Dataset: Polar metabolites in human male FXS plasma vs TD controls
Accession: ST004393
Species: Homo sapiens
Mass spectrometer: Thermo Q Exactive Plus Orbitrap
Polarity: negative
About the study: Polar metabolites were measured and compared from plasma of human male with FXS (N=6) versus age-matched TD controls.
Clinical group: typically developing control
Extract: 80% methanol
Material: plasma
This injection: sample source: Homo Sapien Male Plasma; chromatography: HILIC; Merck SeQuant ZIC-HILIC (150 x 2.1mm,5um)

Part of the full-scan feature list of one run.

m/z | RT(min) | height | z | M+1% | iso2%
121.040 | 5.28 | 7.0e5 | - | - | -
202.073 | 5.28 | 5.3e5 | - | - | -
196.062 | 5.28 | 2.6e5 | - | - | -
139.050 | 5.28 | 2.5e5 | - | - | -
130.081 | 5.28 | 2.2e5 | - | - | -
243.100 | 5.28 | 2.1e5 | - | - | -
205.073 | 5.28 | 2.1e5 | - | - | -
188.093 | 5.28 | 1.9e5 | - | - | -
165.077 | 5.28 | 1.7e5 | - | - | -
142.040 | 5.28 | 1.4e5 | - | - | -
170.046 | 5.28 | 1.3e5 | - | - | -
158.054 | 5.28 | 1.2e5 | - | - | -
246.100 | 5.28 | 9.8e4 | - | - | -
218.104 | 5.28 | 9.6e4 | - | - | -
94.976 | 5.28 | 9.4e4 | - | - | -
99.044 | 5.28 | 9.2e4 | - | - | -
189.041 | 5.28 | 8.9e4 | - | - | -
189.089 | 5.28 | 8.8e4 | - | - | -
238.084 | 5.28 | 8.7e4 | - | - | -
215.057 | 5.28 | 8.6e4 | - | - | -
106.048 | 5.28 | 8.2e4 | - | - | -
149.054 | 5.28 | 8.1e4 | - | - | -
187.081 | 5.28 | 7.9e4 | - | - | -
242.068 | 5.28 | 7.5e4 | - | - | -
240.100 | 5.28 | 7.5e4 | - | - | -
259.095 | 5.28 | 7.5e4 | - | - | -
234.099 | 5.28 | 7.2e4 | - | - | -
193.071 | 5.31 | 2.8e5 | - | - | -
209.949 | 5.31 | 2.3e5 | - | - | -
215.064 | 5.31 | 1.7e5 | - | - | -
103.014 | 5.31 | 1.1e5 | - | - | -
235.953 | 5.33 | 7.3e5 | - | - | -
236.953 | 5.33 | 9.2e4 | - | - | -
181.036 | 5.35 | 4.4e5 | - | - | -
391.909 | 5.35 | 1.7e5 | - | - | -
131.083 | 5.35 | 1.2e5 | - | - | -
315.928 | 5.35 | 1.2e5 | - | - | -
217.072 | 5.35 | 7.1e4 | - | - | -
313.931 | 5.36 | 8.1e5 | - | - | -
162.939 | 5.38 | 7.2e4 | - | - | -
314.931 | 5.40 | 1.5e5 | 1 | 8 | -
126.027 | 5.40 | 7.2e4 | - | - | -
115.029 | 5.40 | 6.6e4 | - | - | -
187.006 | 5.43 | 1.1e5 | - | - | -
295.920 | 5.43 | 7.1e4 | - | - | -
122.071 | 5.45 | 2.4e5 | - | - | -
203.057 | 5.45 | 8.0e4 | - | - | -
201.089 | 5.45 | 7.0e4 | - | - | -
134.972 | 5.47 | 6.7e4 | - | - | -
133.013 | 5.50 | 8.1e5 | - | - | -
116.034 | 5.50 | 4.3e5 | - | - | -
100.984 | 5.50 | 1.2e5 | - | - | -
213.012 | 5.50 | 1.1e5 | - | - | -
128.028 | 5.52 | 8.3e4 | - | - | -
155.045 | 5.52 | 7.4e4 | - | - | -
411.057 | 5.55 | 1.5e5 | 1 | 29 | 11
196.072 | 5.55 | 1.1e5 | - | - | -
157.086 | 5.55 | 9.3e4 | - | - | -
489.035 | 5.55 | 7.9e4 | 1 | 23 | -
158.081 | 5.55 | 7.3e4 | - | - | -
281.112 | 5.57 | 8.5e4 | - | - | -
279.060 | 5.57 | 1.3e5 | 1 | 13 | -
184.097 | 5.59 | 7.4e5 | 1 | 13 | -
151.006 | 5.59 | 6.1e5 | - | - | -
304.053 | 5.59 | 5.7e5 | 1 | 8 | 9
149.045 | 5.59 | 4.9e5 | - | - | -
118.050 | 5.59 | 2.1e5 | - | - | -
150.016 | 5.59 | 1.3e5 | - | - | -
155.009 | 5.59 | 1.3e5 | - | - | -
197.067 | 5.59 | 1.0e5 | - | - | -
218.045 | 5.59 | 8.9e4 | - | - | -
231.099 | 5.59 | 6.8e4 | - | - | -
96.976 | 5.62 | 6.2e5 | - | - | -
379.978 | 5.62 | 4.2e5 | 1 | 16 | -
99.019 | 5.62 | 3.7e5 | - | - | -
130.091 | 5.62 | 1.7e5 | - | - | -
130.081 | 5.62 | 1.6e5 | - | - | -
361.968 | 5.62 | 1.5e5 | 1 | 18 | -
115.014 | 5.62 | 1.4e5 | - | - | -
130.082 | 5.62 | 1.1e5 | - | - | -
215.093 | 5.62 | 1.1e5 | - | - | -
123.030 | 5.62 | 1.0e5 | - | - | -
165.040 | 5.62 | 9.0e4 | - | - | -
187.097 | 5.62 | 8.9e4 | - | - | -
105.018 | 5.62 | 7.9e4 | - | - | -
141.029 | 5.62 | 7.5e4 | - | - | -
144.019 | 5.62 | 6.6e4 | - | - | -
137.103 | 5.64 | 5.6e5 | - | - | -
303.997 | 5.64 | 1.2e5 | - | - | -
140.034 | 5.64 | 1.1e5 | - | - | -
218.068 | 5.64 | 1.0e5 | - | - | -
203.057 | 5.64 | 9.4e4 | - | - | -
147.055 | 5.64 | 9.1e4 | - | - | -
117.045 | 5.64 | 9.1e4 | - | - | -
192.077 | 5.64 | 7.1e4 | - | - | -
167.045 | 5.64 | 6.7e4 | - | - | -
93.044 | 5.64 | 6.5e4 | - | - | -
126.904 | 5.66 | 4.1e5 | - | - | -
206.045 | 5.66 | 1.7e5 | - | - | -
303.000 | 5.66 | 1.3e5 | - | - | -
